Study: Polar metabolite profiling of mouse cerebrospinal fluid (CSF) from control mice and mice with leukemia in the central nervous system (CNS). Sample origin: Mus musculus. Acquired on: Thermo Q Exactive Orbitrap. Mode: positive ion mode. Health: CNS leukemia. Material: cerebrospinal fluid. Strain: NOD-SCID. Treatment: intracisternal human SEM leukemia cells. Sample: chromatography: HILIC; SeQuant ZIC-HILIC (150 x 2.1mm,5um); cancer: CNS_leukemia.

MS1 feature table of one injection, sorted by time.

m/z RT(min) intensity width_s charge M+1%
320.060 11.81 5.8e5 14 - -
229.034 11.81 4.2e5 13 - -
348.055 11.81 3.7e5 18 - -
260.039 11.81 3.6e5 10 - -
313.066 11.81 3.2e5 10 - -
334.087 11.81 2.7e5 18 - -
214.034 11.81 2.6e5 40 - -
321.034 11.81 2.5e5 10 - -
405.065 11.81 2.4e5 18 - -
442.118 11.81 2.2e5 67 - -
314.050 11.81 2.2e5 21 - -
460.078 11.81 2.1e5 8 - -
214.118 11.81 1.7e5 56 - -
161.071 11.81 1.4e5 165 - -
443.051 11.84 1.0e6 11 1 26
171.029 11.84 6.8e5 14 - -
384.113 11.84 6.5e5 14 - -
221.110 11.84 5.3e5 11 - -
190.034 11.84 5.2e5 57 - -
274.040 11.84 5.1e5 13 - -
342.139 11.84 4.6e5 13 - -
465.033 11.84 4.2e5 13 - -
365.118 11.84 4.1e5 13 - -
225.071 11.84 4.1e5 42 - -
356.081 11.84 4.0e5 27 - -
323.045 11.84 3.5e5 8 - -
238.038 11.84 2.8e5 10 - -
414.005 11.84 2.7e5 6 - -
172.024 11.84 2.6e5 19 - -
236.102 11.84 2.5e5 66 - -
359.059 11.84 2.5e5 43 - -
323.079 11.84 1.9e5 29 - -
216.086 11.84 1.8e5 48 - -
243.060 11.84 1.8e5 11 - -
290.268 11.84 1.8e5 310 - -
273.107 11.84 1.7e5 21 - -
148.087 11.84 1.7e5 131 - -
314.086 11.84 1.6e5 10 - -
302.050 11.84 1.6e5 39 - -
118.122 11.84 1.6e5 285 - -
190.097 11.84 1.5e5 51 - -
366.066 11.87 1.9e6 19 1 15
253.102 11.87 1.6e6 38 - -
160.181 11.87 7.5e5 27 - -
393.113 11.87 5.1e5 14 - -
315.066 11.87 4.9e5 13 - -
238.049 11.87 1.8e5 10 - -
96.044 11.87 1.7e5 77 - -
131.034 11.87 1.6e5 22 - -
463.170 11.87 1.5e5 98 - -
307.076 11.89 1.8e6 16 1 10
236.051 11.89 1.2e6 13 - -
141.051 11.89 4.0e5 14 - -
82.014 11.89 3.9e5 16 - -
211.002 11.89 3.9e5 14 - -
382.134 11.89 3.8e5 26 - -
252.107 11.89 3.0e5 21 - -
375.054 11.89 2.4e5 40 - -
252.028 11.89 2.2e5 11 - -
170.092 11.89 2.2e5 67 - -
364.122 11.89 2.0e5 14 - -
228.105 11.89 1.6e5 92 - -
208.060 11.89 1.3e5 45 - -
383.128 11.95 5.7e5 21 - -
152.070 11.95 1.5e5 56 - -
619.165 11.97 8.3e5 11 1 21
244.045 11.97 7.2e5 19 - -
289.102 11.97 5.2e5 13 - -
124.041 11.97 4.8e5 10 - -
355.097 11.97 2.4e5 21 - -
97.076 11.97 1.8e5 113 - -
261.071 11.97 1.7e5 14 - -
163.050 11.97 1.6e5 339 - -
192.086 11.97 1.5e5 13 - -
254.106 11.97 1.3e5 10 - -
259.128 12.00 3.9e5 47 - -
310.086 12.00 1.5e5 8 - -
284.060 12.00 1.2e5 11 - -
375.223 12.03 1.2e6 14 1 18
164.103 12.03 1.1e6 18 - -
387.055 12.03 2.7e5 21 - -
375.102 12.03 1.8e5 22 - -
343.065 12.03 1.7e5 19 - -
212.084 12.03 1.7e5 145 - -
391.086 12.03 1.6e5 45 - -
245.076 12.03 1.5e5 11 - -
85.076 12.03 1.2e5 6 - -
467.114 12.03 1.2e5 27 - -
188.115 12.05 9.6e5 13 2 15
277.066 12.05 2.0e5 16 - -
264.053 12.05 1.6e5 10 - -
199.071 12.05 1.5e5 19 - -
140.070 12.05 1.5e5 56 - -
149.064 12.05 1.4e5 32 - -
405.065 12.05 1.3e5 37 - -
142.938 12.08 2.2e5 14 - -
145.061 12.08 1.3e5 37 - -
340.123 12.11 1.0e6 19 - -
342.102 12.11 1.9e5 32 - -
409.097 12.11 1.8e5 19 - -
279.070 12.11 1.7e5 14 - -
289.055 12.11 1.6e5 16 - -
504.097 12.11 1.6e5 24 - -
102.068 12.11 1.2e5 24 - -
226.070 12.11 1.1e5 35 - -
86.096 12.11 1.0e5 6 - -
136.061 12.11 1.0e5 18 - -
369.249 12.13 8.5e5 26 1 18
244.023 12.13 2.0e5 13 - -
369.081 12.13 1.8e5 8 - -
271.044 12.13 1.8e5 18 - -
333.055 12.13 1.7e5 11 - -
202.997 12.13 1.6e5 10 - -
261.060 12.13 1.5e5 13 - -
432.076 12.13 1.5e5 21 - -
317.048 12.13 1.4e5 16 - -
224.055 12.13 1.2e5 16 - -
285.071 12.13 1.0e5 18 - -
201.039 12.16 6.1e5 14 - -
414.005 12.16 5.7e5 8 - -
221.110 12.16 3.8e5 8 - -
280.066 12.16 3.5e5 16 - -
255.097 12.16 3.3e5 53 - -
312.970 12.16 2.1e5 10 - -
274.040 12.16 1.8e5 10 - -
207.057 12.16 1.6e5 97 - -
440.102 12.16 1.5e5 71 - -
210.061 12.16 1.4e5 6 - -
260.001 12.16 1.4e5 6 - -
379.086 12.16 1.2e5 16 - -
183.149 12.16 1.0e5 13 - -
191.139 12.19 1.5e6 18 1 10
256.030 12.19 1.4e6 14 1 10
353.997 12.19 4.8e5 11 - -
257.153 12.19 1.5e5 154 - -
494.112 12.19 1.3e5 37 - -
297.056 12.21 2.3e6 14 1 18
240.071 12.21 1.4e5 8 - -
446.091 12.21 1.4e5 65 - -
185.128 12.24 3.3e5 21 - -
179.128 12.24 2.6e5 11 - -
215.016 12.24 2.3e5 11 - -
379.133 12.24 1.7e5 16 - -
172.108 12.24 1.6e5 97 - -
218.149 12.24 1.5e5 24 - -
220.081 12.24 1.2e5 23 - -
116.070 12.27 6.7e5 19 - -
382.097 12.27 3.8e5 14 - -
268.102 12.27 2.7e5 16 - -
295.059 12.27 2.7e5 11 - -
462.086 12.27 1.8e5 52 - -
496.129 12.27 1.5e5 29 - -
470.113 12.27 1.4e5 23 - -
402.102 12.27 1.4e5 13 - -
371.060 12.27 1.3e5 65 - -
386.092 12.27 1.3e5 11 - -
180.065 12.27 1.3e5 103 - -
347.032 12.27 1.3e5 65 - -
308.060 12.27 1.2e5 35 - -
458.091 12.27 1.0e5 11 - -
368.081 12.30 4.3e5 26 - -
350.071 12.30 3.6e5 19 - -
474.099 12.30 2.0e5 11 - -
499.071 12.30 1.9e5 32 - -
115.086 12.30 1.7e5 18 - -
450.087 12.30 1.5e5 52 - -
152.082 12.30 1.3e5 154 - -
337.076 12.30 1.2e5 52 - -
417.064 12.30 1.2e5 31 - -
488.102 12.30 1.1e5 10 - -
451.071 12.30 1.1e5 6 - -
112.058 12.30 1.1e5 149 - -
181.990 12.30 1.0e5 117 - -
133.097 12.32 4.4e5 15 - -
627.199 12.32 1.4e5 6 - -
206.083 12.32 1.4e5 115 - -
476.102 12.32 1.2e5 58 - -
150.076 12.32 1.2e5 61 - -
192.065 12.32 1.1e5 107 - -
468.097 12.32 1.1e5 58 - -
357.249 12.35 4.3e5 26 - -
204.106 12.38 2.3e5 55 - -
428.082 12.38 1.3e5 34 - -
192.086 12.38 1.2e5 86 - -
134.081 12.38 9.4e4 279 - -
143.154 12.40 1.8e6 485 - -
189.134 12.40 3.6e5 18 - -
363.066 12.40 2.7e5 15 - -
131.081 12.40 2.4e5 42 - -
452.079 12.40 1.6e5 8 - -
390.064 12.40 1.2e5 39 - -
80.049 12.40 1.1e5 261 - -
212.086 12.40 1.1e5 26 - -
126.074 12.40 1.0e5 13 - -
139.018 12.43 1.1e6 23 - -
409.144 12.43 1.1e6 13 1 17
285.039 12.43 3.6e5 11 - -
331.076 12.43 2.4e5 15 - -
430.097 12.43 1.7e5 18 - -
269.061 12.46 9.1e5 15 - -
